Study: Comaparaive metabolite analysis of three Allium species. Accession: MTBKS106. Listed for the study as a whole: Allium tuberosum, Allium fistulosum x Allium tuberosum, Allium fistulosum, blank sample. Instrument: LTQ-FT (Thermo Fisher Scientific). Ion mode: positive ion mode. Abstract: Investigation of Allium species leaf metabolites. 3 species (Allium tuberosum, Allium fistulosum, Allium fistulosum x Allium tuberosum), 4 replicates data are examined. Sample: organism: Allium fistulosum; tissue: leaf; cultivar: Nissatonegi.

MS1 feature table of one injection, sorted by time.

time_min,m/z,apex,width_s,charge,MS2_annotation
18.25,1257.334,6.5e5,11,1,
18.25,1258.299,9.6e4,11,-,
18.28,235.180,2.2e5,39,-,
18.28,790.240,9.7e4,8,-,
18.32,773.213,2.0e6,11,1,
18.32,1057.240,1.5e5,6,2,
18.39,1287.345,9.6e5,10,1,
18.39,671.135,2.9e5,12,2,
18.39,1287.847,2.5e5,8,-,
18.39,1314.304,1.0e5,8,2,
18.43,235.180,2.2e5,16,-,
18.46,217.155,1.6e5,7,-,
18.49,470.114,1.2e5,8,-,
18.51,470.108,1.3e6,8,1,
18.75,575.104,3.8e5,16,2,
18.75,235.180,2.6e5,25,1,
18.75,380.032,1.2e5,255,1,
18.78,1095.283,1.7e6,16,1,
18.78,1122.242,2.8e5,14,2,
18.78,1112.309,1.9e5,14,1,
18.78,1149.201,1.6e5,14,1,
18.78,1095.785,1.4e5,12,1,
18.91,1137.248,1.4e5,10,2,
18.91,423.180,1.1e5,8,-,
18.91,1110.289,9.4e4,8,2,
18.95,470.108,2.0e6,10,1,
18.95,1125.293,8.0e5,13,1,
18.98,590.110,2.5e5,11,2,
18.98,1152.253,8.8e4,9,2,
19.01,1142.320,1.3e5,11,1,
19.01,366.212,9.1e4,9,-,
19.55,558.106,9.6e4,10,1,
19.60,616.241,8.8e4,7,-,
19.63,387.201,5.9e5,9,1,
19.63,404.228,2.4e5,9,1,
19.80,380.094,5.5e6,7,1,
19.80,381.098,8.2e5,9,1,
19.80,235.180,2.2e5,50,-,
19.80,759.181,1.9e5,7,1,
19.92,611.160,1.4e6,9,1,
19.92,676.096,2.5e5,20,1,
19.92,638.120,1.6e5,6,2,
19.95,235.181,1.9e5,10,-,
20.03,470.108,2.3e5,24,1,
20.06,589.191,1.2e5,8,1,
20.14,380.033,9.4e4,13,-,
20.22,382.110,9.0e5,7,1,
20.29,382.111,3.4e5,5,-,
20.32,560.122,1.3e5,16,-,
20.50,443.297,1.0e5,7,-,
20.50,1079.286,9.7e4,9,1,
20.64,235.181,1.8e5,7,1,
20.73,235.180,2.2e5,10,1,
20.76,667.150,2.2e5,9,1,
20.78,470.108,8.3e5,10,1,
20.84,560.122,1.6e5,23,1,
20.90,235.180,2.2e5,14,-,
20.96,380.032,1.2e5,19,-,
21.08,933.229,2.1e5,9,1,
21.11,224.012,9.3e4,32,-,
21.14,611.160,2.2e5,7,1,
21.24,380.033,1.1e5,10,-,
21.30,224.012,1.0e5,7,-,
21.33,470.108,1.9e6,12,1,
21.33,963.239,2.2e5,9,1,
21.35,933.229,1.7e5,9,1,
21.41,235.181,2.1e5,7,1,
21.44,503.191,3.0e5,9,1,
21.47,224.012,9.5e4,18,-,
21.56,963.239,9.4e4,10,1,
21.60,235.180,2.3e5,19,-,
21.63,473.201,1.5e5,10,1,
21.73,235.181,2.1e5,8,-,
21.95,221.066,9.0e4,12,-,
22.02,378.035,2.7e5,442,-,
22.05,1111.312,1.7e5,8,-,
22.15,235.181,2.0e5,8,1,
22.30,609.217,1.3e5,8,-,
22.34,235.180,2.3e5,20,-,
22.37,224.012,8.8e4,11,-,
22.49,224.012,1.2e5,19,-,
22.52,235.181,2.1e5,16,1,
22.65,919.250,2.0e5,16,1,
22.72,589.191,2.8e5,10,1,
22.72,624.228,1.7e5,8,-,
22.72,702.147,1.1e5,8,-,
22.78,224.012,1.2e5,20,-,
22.78,949.260,1.1e5,8,-,
22.82,660.101,9.1e4,10,-,
22.94,502.080,2.6e5,36,1,
22.94,235.180,2.3e5,13,-,
23.03,224.012,1.3e5,31,-,
23.06,386.015,9.9e4,219,-,
23.12,235.180,2.3e5,22,-,
23.18,371.206,3.9e5,9,1,
23.18,660.101,1.1e5,9,-,
23.18,388.233,1.1e5,9,-,
23.21,991.235,5.4e5,9,1,
23.39,354.067,1.0e5,11,-,
23.39,337.041,9.6e4,11,-,
23.42,224.012,1.2e5,9,-,
23.48,1051.568,8.4e5,10,1,
23.48,1051.541,1.4e5,10,-,
23.48,1197.626,1.2e5,8,1,
23.52,373.222,1.7e5,8,-,
23.52,371.206,1.5e5,10,-,
23.59,235.180,2.3e5,23,-,
23.76,1193.597,1.3e6,9,1,
23.76,633.266,2.4e5,11,2,
23.76,653.780,2.0e5,11,2,
23.76,1194.563,1.3e5,7,1,
23.76,1228.634,1.3e5,11,1,
23.83,534.107,5.5e5,19,1,
23.83,386.015,8.7e4,29,1,
23.87,1047.539,8.5e5,9,1,
23.87,969.399,4.4e5,9,1,
23.87,235.181,2.0e5,17,-,
23.87,1047.509,1.7e5,9,1,
23.87,560.237,1.5e5,9,2,
23.87,1082.576,9.9e4,6,-,
23.90,463.087,1.2e5,9,-,
24.01,645.783,6.9e5,10,2,
24.01,1178.571,4.1e5,10,1,
24.01,1212.641,3.6e5,10,1,
24.01,1177.644,2.3e5,10,1,
24.01,1222.574,1.6e5,6,-,
24.01,625.269,1.5e5,8,2,
24.05,1177.604,3.0e6,8,1,
24.05,1178.107,3.8e5,8,1,
24.05,380.032,1.6e5,172,-,
24.08,1104.575,4.0e5,8,2,
24.08,1177.567,2.8e5,12,-,
24.08,1031.605,1.5e5,12,1,
24.08,1149.546,1.3e5,10,2,
24.11,1031.544,6.1e6,12,1,
24.11,572.754,6.4e5,9,2,
24.11,1066.583,4.1e5,9,1,
24.11,235.181,3.5e5,33,1,
24.11,376.040,3.3e5,9,-,
24.11,1076.518,2.1e5,7,2,
24.11,1032.048,1.7e5,7,1,
24.11,572.745,1.1e5,9,-,
24.14,1031.519,1.4e6,12,1,
24.14,1149.482,1.0e5,11,1,
24.17,224.012,1.2e5,11,-,
24.17,692.075,9.2e4,9,-,
24.24,969.399,1.2e5,10,1,
24.27,975.242,1.1e6,8,1,
24.27,1029.161,1.3e5,8,1,
24.27,976.220,1.1e5,8,-,
24.27,241.074,1.0e5,43,-,
24.31,1017.527,2.1e6,10,1,
24.31,565.746,2.9e5,10,2,
24.31,1052.566,2.4e5,10,1,
24.31,1135.466,9.5e4,8,1,
24.34,1047.540,4.0e5,8,1,
24.34,380.032,1.4e5,49,-,
24.41,224.012,1.3e5,10,-,
24.45,235.180,2.4e5,18,-,
24.48,224.012,1.5e5,71,-,
24.48,534.107,1.4e5,14,-,
24.48,241.074,1.2e5,18,-,
24.48,544.128,1.2e5,25,1,
24.51,1005.251,1.7e6,10,1,
24.51,1059.171,2.2e5,10,1,
24.51,1032.211,1.2e5,8,-,
24.51,550.602,1.2e5,10,2,
24.55,1006.229,1.0e5,10,-,
24.61,241.075,9.8e4,8,-,
24.64,885.484,1.2e6,9,1,
24.67,920.522,1.5e5,9,1,
24.70,224.012,1.4e5,17,-,
24.74,241.075,1.1e5,7,-,
24.86,378.036,2.2e5,8,-,
24.89,457.207,2.9e5,10,1,
24.89,235.180,2.3e5,38,-,
24.89,552.152,1.3e5,10,-,
24.89,474.233,9.7e4,8,-,
24.99,386.015,1.1e5,74,-,
25.05,224.012,1.5e5,10,-,
25.05,241.075,9.3e4,9,-,
25.15,224.012,1.7e5,17,-,
25.15,241.074,1.1e5,23,-,
25.21,459.222,1.1e5,9,-,
25.27,380.032,1.2e5,24,-,
25.36,486.139,1.5e5,10,1,
25.44,241.075,9.3e4,7,1,
25.46,454.113,2.2e5,13,1,
25.52,241.074,1.2e5,33,-,
25.64,241.075,1.0e5,9,-,
25.73,1079.265,2.3e5,11,1,
25.76,544.127,1.2e5,19,1,
25.76,456.129,8.9e4,10,-,
25.80,241.074,1.2e5,14,-,
25.86,235.181,2.4e5,8,-,
25.96,1109.276,4.8e5,15,1,
25.96,889.515,1.1e5,8,1,
26.10,1139.286,3.3e5,10,1,
26.10,436.218,2.8e5,8,1,
26.10,473.110,1.8e5,10,-,
26.10,419.191,1.4e5,8,-,
26.20,241.075,9.9e4,8,-,
26.32,235.180,2.9e5,70,-,
26.35,221.066,1.2e5,7,-,
26.41,221.066,1.1e5,5,-,
26.55,235.181,2.8e5,10,-,
26.55,807.344,2.5e5,8,1,
26.55,1109.276,1.0e5,10,1,
26.55,369.013,8.7e4,18,-,
26.58,241.075,1.3e5,7,-,
26.67,1149.659,1.0e5,12,1,
26.70,235.180,3.0e5,23,-,
26.70,1149.859,1.7e5,10,1,
26.70,1150.260,1.5e5,10,-,
26.70,1150.059,1.5e5,10,-,
26.70,1423.592,1.1e5,10,2,
26.78,224.186,1.2e5,9,-,
26.78,241.075,1.2e5,8,-,
26.93,235.181,2.7e5,7,-,
27.02,241.075,1.4e5,11,-,
27.05,235.180,2.9e5,13,1,
27.05,609.290,9.8e4,59,-,
27.08,241.074,1.6e5,50,-,
27.11,518.111,9.3e4,22,-,
27.20,241.075,1.4e5,14,-,
27.35,235.181,2.7e5,7,-,
27.60,241.074,1.7e5,22,-,
27.88,235.180,3.1e5,38,-,
27.98,235.181,2.9e5,10,-,
28.01,221.066,2.8e5,9,1,
28.01,203.056,9.3e4,13,-,
28.07,235.181,2.9e5,8,-,
28.13,235.180,2.8e5,8,-,
28.20,608.071,9.0e4,22,1,
28.26,241.075,1.7e5,7,1,
28.37,224.012,9.7e4,49,-,
28.40,344.149,2.2e5,10,1,
28.40,241.075,1.8e5,7,1,
28.51,235.181,2.7e5,7,-,
28.54,609.289,9.0e4,81,-,
28.57,235.180,2.9e5,33,-,
28.66,550.083,1.2e5,11,-,
28.75,235.181,2.7e5,7,-,
28.81,235.180,2.9e5,42,-,
28.81,241.074,1.9e5,18,1,
28.99,380.033,1.4e5,14,-,
29.06,241.074,2.0e5,15,-,
29.09,224.012,9.8e4,38,-,
29.15,282.101,8.8e4,33,-,
29.25,241.074,2.3e5,33,-,
29.29,224.012,1.0e5,20,-,
29.65,378.036,3.2e5,8,-,
29.65,224.012,1.1e5,24,-,
29.68,235.180,3.1e5,24,1,
29.71,609.289,9.5e4,35,-,
29.85,241.074,2.4e5,30,-,
29.88,235.180,3.0e5,55,-,
29.91,241.075,2.3e5,8,-,
29.98,224.012,9.5e4,8,-,
30.08,241.074,2.3e5,18,-,
30.08,224.012,1.1e5,20,-,
30.14,241.075,2.3e5,8,1,
30.34,380.032,1.6e5,96,-,
30.37,241.074,2.5e5,29,1,
30.37,224.012,1.0e5,10,-,
30.47,224.012,1.1e5,26,-,
30.50,241.075,2.2e5,8,-,
30.66,241.075,2.3e5,10,-,
30.66,224.012,1.2e5,27,-,
30.73,609.289,9.6e4,35,-,
30.76,235.180,2.7e5,18,-,
30.86,224.012,1.1e5,8,-,
30.89,235.181,3.0e5,6,-,
30.89,241.074,2.7e5,14,1,
30.89,380.032,1.6e5,54,-,
30.89,282.101,9.0e4,10,-,
30.96,235.180,2.7e5,8,-,
30.99,224.012,1.2e5,25,-,
31.02,241.074,2.5e5,18,-,
31.28,235.181,2.5e5,8,-,
31.35,241.074,2.6e5,23,-,
31.50,235.180,3.1e5,39,-,
31.50,258.966,9.8e4,13,-,
31.70,241.074,2.7e5,23,1,
31.77,378.036,3.3e5,8,-,
31.77,224.012,1.1e5,58,-,
31.86,235.180,2.9e5,17,-,
31.95,235.028,1.2e5,6,-,
31.99,810.917,5.4e5,1304,-,
32.02,235.028,1.5e5,19,-,
32.02,258.966,9.0e4,25,-,
32.05,235.180,3.1e5,19,-,
32.05,282.101,1.2e5,93,-,
32.08,241.075,2.3e5,8,-,
32.27,235.180,3.1e5,19,1,
32.27,235.028,2.6e5,11,1,
32.27,861.311,1.5e5,27,1,
32.27,558.989,1.3e5,11,-,
32.27,253.038,1.1e5,32,-,
32.30,241.074,3.0e5,23,-,
32.37,241.075,2.5e5,8,-,
32.47,241.075,2.5e5,16,-,
32.60,235.181,2.9e5,12,-,
32.60,241.074,2.9e5,14,-,
32.66,235.180,3.2e5,18,-,
32.73,422.061,1.0e5,15,-,
32.85,235.180,3.0e5,19,-,
32.95,241.075,3.0e5,14,-,
32.95,224.012,1.2e5,10,-,
33.02,241.074,3.1e5,30,-,
33.02,224.012,1.0e5,10,-,
33.14,235.028,2.3e5,13,1,
33.16,253.038,3.7e5,13,1,
33.16,241.075,2.8e5,7,-,
33.16,558.989,1.8e5,11,1,
33.20,810.415,6.6e5,1306,1,
33.20,235.180,3.2e5,22,-,
33.42,241.075,2.9e5,8,-,
33.48,235.181,2.6e5,7,1,
33.48,224.012,1.3e5,15,-,
33.51,241.074,3.2e5,14,1,
33.54,235.180,3.0e5,15,-,
33.54,282.101,1.2e5,9,-,
33.60,235.181,2.7e5,7,-,
33.60,282.101,1.3e5,75,-,
33.63,224.012,1.3e5,28,-,
33.68,235.180,3.0e5,7,-,
33.74,316.284,6.3e5,10,1,
33.79,241.074,3.6e5,37,-,
33.91,235.180,3.1e5,19,1,
34.02,224.012,1.4e5,21,-,
34.05,316.284,1.4e5,9,1,
34.08,282.101,1.4e5,31,-,
34.11,241.075,3.2e5,7,1,
34.27,235.180,3.3e5,33,-,
34.36,235.181,3.0e5,14,-,
34.45,241.074,3.6e5,18,-,
34.50,316.284,2.2e5,7,1,
34.65,241.075,3.5e5,13,-,
34.65,1350.751,1.9e5,36,-,
34.65,224.012,1.5e5,36,-,
34.65,821.436,9.2e4,30,-,
34.65,1013.063,9.2e4,30,2,
34.71,224.012,1.2e5,11,-,
34.71,1351.419,9.3e4,25,-,
34.75,1351.085,1.5e5,28,1,
34.78,1026.543,9.7e4,36,2,
34.88,241.075,3.6e5,7,-,
34.88,282.101,1.7e5,59,-,
34.91,315.093,4.7e5,225,-,
34.91,609.291,1.0e5,15,-,
34.94,241.074,3.7e5,7,-,
34.94,357.068,1.2e5,23,-,
35.00,241.074,3.2e5,6,-,
35.16,241.074,3.9e5,17,-,
35.29,235.181,3.1e5,12,-,
35.32,609.291,1.1e5,29,1,
35.35,235.180,3.2e5,9,-,
35.35,224.012,1.6e5,40,-,
35.38,241.075,3.5e5,19,-,
35.38,810.399,8.9e4,146,-,
35.48,224.012,1.5e5,17,-,
35.51,534.052,1.1e5,153,-,
35.54,235.180,3.1e5,23,1,
35.58,282.101,1.8e5,45,1,
35.61,235.181,2.7e5,8,-,
35.64,241.074,4.0e5,31,-,
35.67,224.012,1.5e5,27,-,
35.73,241.075,3.6e5,7,1,
35.76,318.300,7.7e5,10,1,
35.81,235.180,3.6e5,16,-,
36.06,811.918,9.2e4,773,-,
36.09,235.180,3.7e5,23,1,
36.28,677.374,1.8e5,10,1,
36.32,374.095,1.0e5,12,-,
36.32,591.241,8.8e4,12,1,
36.35,1031.542,3.1e5,12,1,
36.35,563.747,1.6e5,12,2,
36.35,599.409,1.2e5,32,1,
36.52,235.180,3.6e5,27,-,
36.57,235.181,3.4e5,7,-,
36.63,253.086,3.8e6,7,1,
36.65,253.081,2.9e5,8,1,
36.68,605.089,1.4e5,12,1,
36.71,253.086,4.6e6,8,1,
36.71,505.164,7.1e5,10,1,
36.71,861.359,1.2e5,13,1,
36.71,658.163,9.2e4,7,2,
36.74,266.232,1.9e5,13,-,
36.74,639.258,1.1e5,8,-,
36.77,249.206,1.4e5,7,-,
36.85,235.181,3.4e5,6,-,
36.87,266.232,2.3e5,17,1,
36.89,249.206,2.0e5,10,1,
36.92,344.316,2.3e5,9,1,C20H42NO3+
37.00,235.181,3.3e5,7,-,
37.00,249.206,1.4e5,8,-,
37.08,235.180,4.0e5,16,1,
37.15,235.181,3.8e5,8,1,
37.15,609.291,1.1e5,20,-,
